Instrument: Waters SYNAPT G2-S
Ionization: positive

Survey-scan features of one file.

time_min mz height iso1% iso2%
1.65 177.102 5.1e4 11 1
1.67 116.107 5.7e3 10 -
1.72 184.064 8.4e3 - -
1.72 104.107 2.7e3 - -
1.73 149.107 1.4e5 7 -
1.80 142.086 5.9e3 10 -
1.80 137.046 4.2e3 12 -
1.84 112.050 5.1e3 6 -
1.84 243.101 4.2e3 25 -
1.84 436.159 3.2e3 28 -
1.85 166.072 5.7e4 7 1
1.85 366.154 6.6e3 23 6
1.85 149.046 4.2e3 - -
1.85 316.211 4.2e3 20 -
1.87 144.044 4.0e3 - -
1.87 126.066 3.4e3 - -
1.87 273.075 2.4e3 20 -
1.89 131.049 4.9e3 14 -
1.89 103.054 3.8e3 16 -
1.89 170.092 2.5e3 - -
1.93 121.065 4.0e3 12 -
1.93 179.118 3.2e3 14 -
1.93 135.091 2.6e3 - -
1.97 257.095 2.8e3 18 -
2.00 183.113 7.0e3 14 -
2.00 174.149 4.9e3 - -
2.00 146.118 3.5e3 15 -
2.00 128.107 3.2e3 - -
2.00 118.123 2.6e3 - -
2.02 130.123 4.8e4 7 -
2.02 112.112 1.1e4 7 -
2.02 179.081 2.5e3 - -
2.05 166.086 2.8e3 - -
2.09 317.095 3.5e3 - -
2.12 165.102 5.7e4 8 1
2.12 137.071 2.4e3 - -
2.14 297.144 3.5e3 20 -
2.14 279.133 2.9e3 - -
2.14 176.078 2.6e3 - -
2.16 334.121 3.7e3 - -
2.16 179.117 2.4e3 - -
2.19 159.051 5.1e3 - -
2.19 270.169 3.4e3 14 -
2.19 252.159 2.6e3 - -
2.20 190.049 1.0e4 - -
2.22 118.065 8.4e3 10 -
2.22 377.144 5.7e3 23 -
2.22 112.112 2.9e3 - -
2.25 105.033 5.4e3 10 -
2.25 180.065 2.5e3 - -
2.29 170.092 2.6e3 12 -
2.31 179.118 2.4e3 15 -
2.32 130.065 8.7e3 10 -
2.37 200.128 4.6e3 12 -
2.39 135.055 2.7e3 - -
2.39 181.060 2.4e3 - -
2.49 170.081 5.4e3 13 -
2.51 195.113 2.9e3 16 -
2.52 340.046 4.7e3 - -
2.56 150.091 1.1e4 12 -
2.56 160.133 7.2e3 - -
2.56 448.049 4.3e3 - -
2.56 497.057 3.0e3 43 -
2.56 445.053 2.6e3 - -
2.56 607.057 2.4e3 57 -
2.57 138.055 1.9e4 8 -
2.57 446.052 6.5e3 - -
2.57 444.055 5.6e3 - -
2.57 499.055 4.2e3 31 73
2.57 336.052 2.9e3 - -
2.57 391.052 2.6e3 - -
2.59 338.049 5.6e3 - -
2.64 259.096 2.5e3 - -
2.66 366.154 2.2e4 19 -
2.66 297.144 6.6e3 13 -
2.66 190.122 3.1e3 - -
2.66 177.054 2.4e3 - -
2.68 192.102 7.1e3 16 -
2.68 316.211 5.7e3 19 -
2.68 150.077 4.9e3 - -
2.68 126.066 4.7e3 - -
2.68 245.113 3.5e3 - -
2.69 279.133 1.7e4 14 -
2.69 175.123 1.5e4 12 3
2.69 237.123 1.2e4 13 -
2.69 251.138 8.5e3 17 -
2.69 219.112 5.7e3 17 -
2.69 148.112 5.7e3 12 -
2.69 134.096 5.3e3 - -
2.69 191.117 5.3e3 - -
2.69 299.159 5.0e3 - -
2.69 126.055 2.6e3 - -
2.72 319.126 5.7e3 13 -
2.74 137.046 4.9e3 - -
2.76 146.060 4.1e3 15 -
2.77 177.102 6.6e3 - -
2.77 124.076 6.0e3 10 -
2.77 130.123 4.4e3 9 -
2.77 333.334 4.1e3 - -
2.77 123.044 3.0e3 - -
2.77 308.104 2.9e3 - -
2.77 331.132 2.8e3 23 -
2.79 243.101 1.3e4 16 -
2.79 436.159 9.3e3 23 5
2.79 383.111 6.9e3 23 -
2.79 152.056 2.8e3 - -
2.81 273.075 4.3e3 20 -
2.84 263.138 1.3e4 16 -
2.84 116.071 6.0e3 9 -
2.84 207.113 2.5e3 21 -
2.86 374.253 7.3e3 19 -
2.86 304.299 3.8e3 - -
2.88 149.107 7.5e3 11 -
2.88 232.154 4.9e3 - -
2.88 372.237 2.9e3 - -
2.89 158.027 3.4e3 11 -
2.91 332.330 1.7e4 - -
2.91 301.212 7.5e3 16 -
2.93 269.149 2.4e3 20 -
2.93 182.067 2.4e3 - -
2.95 268.117 2.4e3 23 -
2.96 447.090 6.8e3 21 6
2.96 271.060 5.1e3 16 -
2.96 256.154 2.6e3 - -
3.03 135.080 2.5e3 - -
3.04 206.044 4.7e4 11 1
3.04 160.039 9.3e3 11 -
3.04 188.034 8.0e3 10 -
3.04 181.086 6.2e3 9 -
3.04 178.050 4.4e3 - -
3.04 237.148 4.1e3 22 -
3.04 266.139 3.1e3 - -
3.06 201.066 3.8e3 - -
3.15 209.055 2.6e3 - -
3.16 280.165 8.8e3 19 -
3.16 257.080 8.3e3 19 -
3.16 433.111 2.9e3 23 -
3.18 158.118 6.1e5 6 1
3.18 180.100 3.3e3 10 -
3.21 315.227 4.5e3 19 -
3.23 144.081 2.6e3 - -
3.28 120.081 6.1e3 11 -
3.29 157.076 3.7e3 - -
3.29 245.092 2.5e3 - -
3.31 203.081 2.7e3 - -
3.31 130.065 2.5e3 - -
3.31 263.102 2.4e3 21 -
3.33 138.055 2.4e3 - -
3.35 301.212 7.8e3 17 -
3.35 287.196 7.1e3 - -
3.35 166.085 2.9e3 11 -
3.36 285.075 6.4e3 19 -
3.36 461.106 5.3e3 29 -
3.38 431.096 4.9e4 19 5
3.38 255.065 3.3e4 14 -
3.41 220.118 1.4e4 14 -
3.41 172.097 2.9e3 - -
3.41 452.154 2.6e3 21 -
3.43 202.108 6.3e3 14 -
3.43 184.097 4.9e3 11 -
3.43 165.054 4.3e3 - -
3.43 162.055 4.3e3 14 -
3.43 241.086 4.1e3 14 -
3.43 126.091 2.7e3 - -
3.45 257.080 1.9e4 14 -
3.45 202.118 4.3e3 15 -
3.45 171.076 3.3e3 - -
3.47 279.133 6.4e3 17 -
3.47 378.084 4.2e3 23 -
3.47 112.076 3.7e3 - -
3.47 152.057 3.6e3 - -
3.47 273.075 3.1e3 - -
3.47 202.053 2.5e3 - -
3.47 119.089 2.5e3 15 -
3.48 330.059 1.0e4 13 -
3.48 271.059 9.6e3 19 -
3.48 477.101 4.2e3 26 -
3.48 240.159 3.8e3 16 -
3.48 447.090 3.1e3 20 -
3.48 181.134 2.6e3 - -
3.50 150.077 9.3e3 7 -
3.50 282.119 7.7e3 16 -
3.50 122.060 3.1e3 - -
3.50 215.118 2.4e3 - -
3.53 340.102 4.5e4 13 2
3.53 164.070 2.0e4 11 -
3.53 326.086 3.8e3 17 -
3.53 116.107 2.6e3 - -
3.55 165.102 1.9e4 12 -
3.55 493.279 5.3e3 31 6
3.55 150.055 3.9e3 - -
3.56 132.102 6.7e3 - -
3.56 110.060 2.9e3 10 -
3.58 118.086 4.0e4 - -
3.63 226.143 6.1e3 18 -
3.63 240.109 2.4e3 - -
3.65 144.102 9.8e5 5 -
3.65 127.039 1.9e4 6 1
3.65 287.196 1.4e4 15 -
3.65 179.118 1.0e4 - -
